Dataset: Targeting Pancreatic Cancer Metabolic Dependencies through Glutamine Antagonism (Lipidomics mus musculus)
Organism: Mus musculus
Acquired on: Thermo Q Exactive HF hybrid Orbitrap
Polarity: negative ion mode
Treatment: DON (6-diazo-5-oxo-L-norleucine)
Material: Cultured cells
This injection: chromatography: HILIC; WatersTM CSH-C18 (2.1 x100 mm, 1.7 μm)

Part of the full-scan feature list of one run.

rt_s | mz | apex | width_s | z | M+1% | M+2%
9 | 1665.9583 | 8.8e4 | 10 | 1 | 36 | 10
9 | 1765.9516 | 7.5e4 | 10 | 1 | 38 | 8
9 | 1565.9635 | 7.1e4 | 8 | - | - | -
69 | 367.2441 | 1.0e5 | 7 | 1 | 15 | 36
69 | 565.0483 | 8.0e4 | 8 | 1 | 20 | 4
70 | 353.0491 | 5.0e5 | 5 | 1 | 20 | 5
70 | 357.0893 | 1.0e5 | 5 | - | - | -
70 | 354.0617 | 7.7e4 | 5 | 1 | 12 | -
71 | 377.0858 | 1.4e5 | 5 | - | - | -
71 | 479.1176 | 8.1e4 | 5 | 1 | 21 | -
71 | 418.1125 | 7.7e4 | 5 | - | - | -
75 | 430.9689 | 7.1e4 | 4 | - | - | -
76 | 387.0260 | 1.9e6 | 6 | 1 | 11 | -
76 | 373.0102 | 1.8e6 | 6 | 1 | 10 | -
76 | 455.0134 | 1.2e6 | 6 | 1 | 13 | -
76 | 469.0289 | 9.8e5 | 6 | - | - | -
76 | 358.9947 | 9.1e5 | 7 | 1 | 10 | -
76 | 440.9977 | 8.8e5 | 6 | 1 | 13 | -
76 | 537.0164 | 8.7e5 | 6 | 1 | 14 | -
76 | 523.0006 | 8.2e5 | 6 | 1 | 13 | -
76 | 508.9850 | 5.2e5 | 9 | 1 | 13 | 2
76 | 551.0322 | 5.2e5 | 5 | - | - | -
76 | 605.0042 | 5.0e5 | 9 | 1 | 16 | -
76 | 619.0197 | 4.6e5 | 5 | 1 | 16 | -
76 | 426.9820 | 4.4e5 | 9 | 1 | 11 | -
76 | 687.0073 | 3.5e5 | 5 | 1 | 17 | -
76 | 402.9998 | 3.2e5 | 5 | - | - | -
76 | 470.9871 | 3.1e5 | 5 | - | - | -
76 | 552.9905 | 3.0e5 | 5 | - | - | -
76 | 485.0029 | 2.7e5 | 5 | - | - | -
76 | 701.0230 | 2.6e5 | 5 | - | - | -
76 | 456.9718 | 2.3e5 | 6 | 1 | 9 | 8
76 | 388.9843 | 2.2e5 | 6 | - | - | -
76 | 634.9938 | 2.1e5 | 5 | 1 | 15 | -
76 | 567.0062 | 1.9e5 | 5 | - | - | -
76 | 769.0107 | 1.8e5 | 5 | - | - | -
76 | 716.9973 | 1.6e5 | 5 | - | - | -
76 | 412.9666 | 1.5e5 | 10 | 1 | 8 | -
76 | 444.0838 | 1.3e5 | 5 | - | - | -
76 | 783.0262 | 1.2e5 | 5 | - | - | -
76 | 430.0681 | 1.2e5 | 5 | - | - | -
76 | 362.0808 | 1.2e5 | 6 | - | - | -
76 | 851.0135 | 1.1e5 | 5 | - | - | -
76 | 403.0207 | 1.0e5 | 6 | - | - | -
76 | 417.0366 | 8.8e4 | 6 | - | - | -
76 | 389.0052 | 7.9e4 | 5 | - | - | -
76 | 512.0709 | 7.7e4 | 5 | - | - | -
76 | 377.2727 | 7.5e4 | 6 | 1 | 19 | -
76 | 376.0963 | 7.5e4 | 6 | - | - | -
78 | 590.9886 | 3.4e5 | 6 | 1 | 17 | 4
78 | 672.9919 | 3.3e5 | 6 | 1 | 13 | -
78 | 538.9748 | 2.7e5 | 6 | 1 | 13 | -
78 | 620.9781 | 2.6e5 | 6 | 1 | 10 | -
78 | 658.9763 | 2.1e5 | 7 | 1 | 17 | -
78 | 688.9658 | 2.1e5 | 6 | 1 | 17 | -
78 | 494.9697 | 2.1e5 | 10 | 1 | 12 | -
78 | 576.9730 | 2.0e5 | 9 | 1 | 18 | -
78 | 702.9815 | 1.9e5 | 6 | 1 | 20 | -
78 | 606.9627 | 1.9e5 | 7 | 1 | 15 | -
78 | 524.9590 | 1.7e5 | 9 | 1 | 13 | 7
78 | 754.9951 | 1.5e5 | 6 | 1 | 21 | -
78 | 740.9796 | 1.5e5 | 7 | 1 | 15 | -
78 | 770.9691 | 1.3e5 | 6 | - | - | -
78 | 784.9848 | 1.3e5 | 6 | - | - | -
78 | 838.9566 | 1.2e5 | 6 | 1 | 19 | -
78 | 756.9536 | 1.1e5 | 7 | 1 | 19 | -
78 | 852.9722 | 1.0e5 | 6 | - | - | -
78 | 442.9561 | 1.0e5 | 9 | - | - | -
78 | 836.9981 | 1.0e5 | 6 | - | - | -
78 | 374.9686 | 9.9e4 | 7 | - | - | -
78 | 822.9828 | 9.4e4 | 7 | 1 | 20 | -
78 | 920.9596 | 8.3e4 | 6 | 1 | 22 | -
78 | 866.9878 | 7.6e4 | 6 | - | - | -
78 | 808.9671 | 7.5e4 | 7 | - | - | -
78 | 934.9749 | 7.3e4 | 6 | - | - | -
78 | 906.9441 | 7.3e4 | 7 | - | - | -
80 | 674.9502 | 1.6e5 | 9 | - | - | -
80 | 592.9470 | 1.4e5 | 9 | - | - | -
80 | 742.9381 | 9.5e4 | 9 | 1 | 19 | -
80 | 824.9411 | 9.3e4 | 7 | - | - | -
80 | 726.9641 | 8.6e4 | 9 | 1 | 20 | -
80 | 480.9539 | 8.2e4 | 9 | - | - | -
80 | 810.9253 | 7.6e4 | 7 | - | - | -
81 | 510.9434 | 1.2e5 | 9 | - | - | -
81 | 644.9606 | 1.2e5 | 9 | 1 | 15 | -
81 | 660.9347 | 1.1e5 | 9 | 1 | 15 | -
81 | 562.9572 | 1.1e5 | 9 | - | - | -
81 | 578.9313 | 9.2e4 | 7 | - | - | -
81 | 728.9224 | 7.1e4 | 7 | - | - | -
88 | 394.8874 | 2.2e5 | 7 | 1 | 15 | 53
101 | 479.2838 | 1.1e5 | 8 | 1 | 29 | 5
102 | 396.1462 | 1.8e5 | 9 | 1 | 20 | 5
102 | 393.1720 | 1.4e5 | 20 | 1 | 21 | 4
102 | 379.1562 | 1.1e5 | 10 | 1 | 21 | 5
112 | 407.1875 | 1.8e5 | 10 | 1 | 21 | 4
112 | 383.1431 | 8.3e4 | 10 | 1 | 18 | 35
114 | 410.1620 | 2.1e5 | 9 | 1 | 20 | 4
120 | 621.3047 | 7.1e4 | 9 | 1 | 32 | 7
123 | 422.3273 | 5.6e6 | 8 | 1 | 29 | 4
123 | 408.3116 | 2.7e6 | 8 | 1 | 26 | 4
123 | 394.2959 | 9.8e5 | 8 | 1 | 26 | 3
123 | 597.3046 | 2.1e5 | 10 | 1 | 30 | 7
123 | 377.2726 | 1.4e5 | 8 | 1 | 20 | 3
123 | 384.2673 | 7.8e4 | 8 | 1 | 20 | 34
123 | 398.2828 | 7.4e4 | 8 | 1 | 27 | 30
127 | 421.2031 | 1.3e5 | 10 | 1 | 21 | 4
129 | 424.1775 | 9.3e4 | 9 | 1 | 21 | 5
141 | 450.3592 | 1.2e5 | 9 | 1 | 28 | 4
142 | 353.2124 | 3.5e5 | 7 | 1 | 23 | 3
157 | 412.2985 | 1.5e5 | 8 | 1 | 28 | 44
157 | 453.3327 | 1.2e5 | 8 | 1 | 35 | -
157 | 466.3530 | 8.1e4 | 6 | 1 | 28 | -
158 | 450.3584 | 1.3e7 | 8 | 1 | 31 | 5
158 | 436.3428 | 5.4e6 | 8 | 1 | 27 | 4
158 | 422.3273 | 2.1e6 | 8 | 1 | 29 | 4
158 | 439.3172 | 2.2e5 | 8 | 1 | 26 | -
158 | 426.3142 | 1.4e5 | 8 | 1 | 25 | 30
159 | 377.2725 | 2.2e5 | 10 | 1 | 22 | 5
161 | 456.3072 | 8.8e4 | 12 | 1 | 29 | -
163 | 599.3204 | 1.3e5 | 7 | 1 | 29 | 6
163 | 554.3463 | 1.2e5 | 7 | 1 | 26 | 5
171 | 587.4065 | 1.8e5 | 8 | 1 | 31 | 6
171 | 580.3626 | 7.4e4 | 9 | 1 | 33 | -
188 | 540.3675 | 1.2e5 | 8 | 1 | 29 | 5
189 | 437.2913 | 1.1e5 | 8 | 1 | 25 | 4
192 | 436.2836 | 8.3e4 | 8 | - | - | -
196 | 566.3833 | 8.9e4 | 8 | 1 | 30 | 6
197 | 438.3001 | 2.3e5 | 7 | 1 | 21 | 2
206 | 464.3146 | 1.3e5 | 9 | 1 | 24 | 3
209 | 478.3898 | 3.7e6 | 6 | 1 | 32 | 5
209 | 464.3741 | 1.3e6 | 6 | 1 | 30 | 5
209 | 450.3587 | 4.4e5 | 6 | 1 | 29 | 4
209 | 377.2727 | 1.4e5 | 9 | 1 | 21 | 4
209 | 484.3385 | 9.4e4 | 6 | 1 | 29 | -
214 | 358.2963 | 2.5e5 | 6 | 1 | 20 | 2
218 | 582.3783 | 1.3e5 | 7 | 1 | 35 | 5
221 | 472.2349 | 9.7e4 | 5 | 1 | 30 | 9
227 | 439.3067 | 1.6e5 | 7 | 1 | 27 | 4
227 | 480.3098 | 1.0e5 | 7 | 1 | 26 | 4
238 | 395.2956 | 1.5e5 | 5 | 1 | 29 | 5
239 | 415.3068 | 3.3e5 | 6 | 1 | 26 | 3
239 | 391.2626 | 8.1e4 | 6 | 1 | 25 | 35
239 | 401.2910 | 7.9e4 | 6 | 1 | 25 | 4
249 | 465.3043 | 2.7e6 | 6 | 1 | 30 | 5
249 | 550.2822 | 2.3e5 | 6 | 1 | 28 | 5
249 | 547.3077 | 1.5e5 | 6 | 1 | 34 | 5
249 | 533.2919 | 7.7e4 | 6 | 1 | 30 | -
261 | 449.3487 | 1.3e5 | 7 | 1 | 26 | 4
278 | 386.3279 | 4.1e5 | 5 | 1 | 24 | 3
278 | 372.3120 | 1.4e5 | 5 | 1 | 21 | 2
278 | 362.2834 | 1.2e5 | 5 | 1 | 22 | 36
293 | 461.3489 | 8.6e4 | 7 | 1 | 29 | -
294 | 363.2521 | 1.8e5 | 8 | 1 | 23 | 2
294 | 366.2263 | 8.0e4 | 8 | 1 | 21 | -
324 | 865.5041 | 7.6e4 | 7 | 1 | 50 | 17
344 | 477.3799 | 7.5e4 | 6 | 1 | 28 | -
379 | 365.2673 | 2.3e5 | 7 | 1 | 23 | 3
379 | 351.2517 | 1.1e5 | 8 | 1 | 22 | -
379 | 368.2417 | 1.1e5 | 7 | 1 | 17 | 2
431 | 819.5195 | 2.7e5 | 8 | 1 | 54 | 15
449 | 745.5038 | 1.6e5 | 9 | 1 | 43 | 11
493 | 807.5043 | 8.5e4 | 9 | 1 | 50 | 12
504 | 857.5199 | 3.1e5 | 8 | 1 | 50 | 15
508 | 833.5200 | 2.7e5 | 10 | 1 | 51 | 16
516 | 733.5512 | 1.7e5 | 8 | 1 | 46 | 11
518 | 883.5354 | 5.2e5 | 9 | 1 | 52 | 16
522 | 553.8752 | 9.3e4 | 5 | 1 | 20 | -
525 | 736.5144 | 3.6e5 | 8 | 1 | 42 | 10
538 | 759.5667 | 3.4e5 | 8 | 1 | 48 | 13
538 | 859.5351 | 1.0e5 | 14 | 1 | 50 | -
544 | 762.5297 | 6.1e5 | 8 | 1 | 45 | 11
544 | 748.5142 | 1.0e5 | 8 | 1 | 42 | 10
552 | 883.5355 | 1.7e5 | 8 | 1 | 53 | 16
561 | 859.5350 | 1.2e5 | 9 | 1 | 49 | 15
564 | 788.5456 | 4.2e5 | 9 | 1 | 48 | 13
577 | 885.5509 | 1.1e5 | 9 | 1 | 50 | 15
579 | 843.5403 | 8.1e4 | 9 | 1 | 53 | 18
582 | 773.5347 | 3.0e5 | 14 | 1 | 49 | 13
587 | 788.5455 | 2.6e5 | 18 | 1 | 48 | 13
590 | 869.5557 | 2.9e5 | 10 | 1 | 52 | 16
594 | 747.5668 | 1.1e5 | 9 | 1 | 43 | 10
604 | 762.5300 | 7.8e4 | 10 | 1 | 43 | 9
612 | 736.4933 | 7.7e4 | 8 | 1 | 44 | 12
613 | 909.5511 | 1.5e5 | 8 | 1 | 54 | 17
616 | 859.5352 | 2.3e5 | 14 | 1 | 51 | 16
625 | 776.5457 | 9.4e4 | 10 | 1 | 45 | 12
628 | 885.5509 | 2.4e5 | 9 | 1 | 52 | 16
629 | 834.5303 | 1.2e5 | 9 | - | - | -
641 | 835.5353 | 4.4e5 | 12 | 1 | 48 | 14
657 | 885.5500 | 1.8e6 | 8 | 1 | 52 | 16
657 | 861.5502 | 1.2e6 | 10 | 1 | 51 | 15
657 | 967.5533 | 1.6e5 | 8 | 1 | 45 | 15
657 | 943.5533 | 9.5e4 | 13 | 1 | 52 | 17
661 | 760.5138 | 2.7e5 | 10 | 1 | 44 | 11
662 | 911.5664 | 1.1e5 | 9 | 1 | 51 | 17
669 | 786.5298 | 1.7e5 | 18 | 1 | 48 | -
674 | 748.5222 | 8.2e4 | 17 | - | - | -
676 | 810.5304 | 8.1e4 | 11 | 1 | 54 | 14
683 | 761.5815 | 3.4e6 | 8 | 1 | 47 | 12
683 | 747.5661 | 4.5e5 | 9 | 1 | 49 | 12
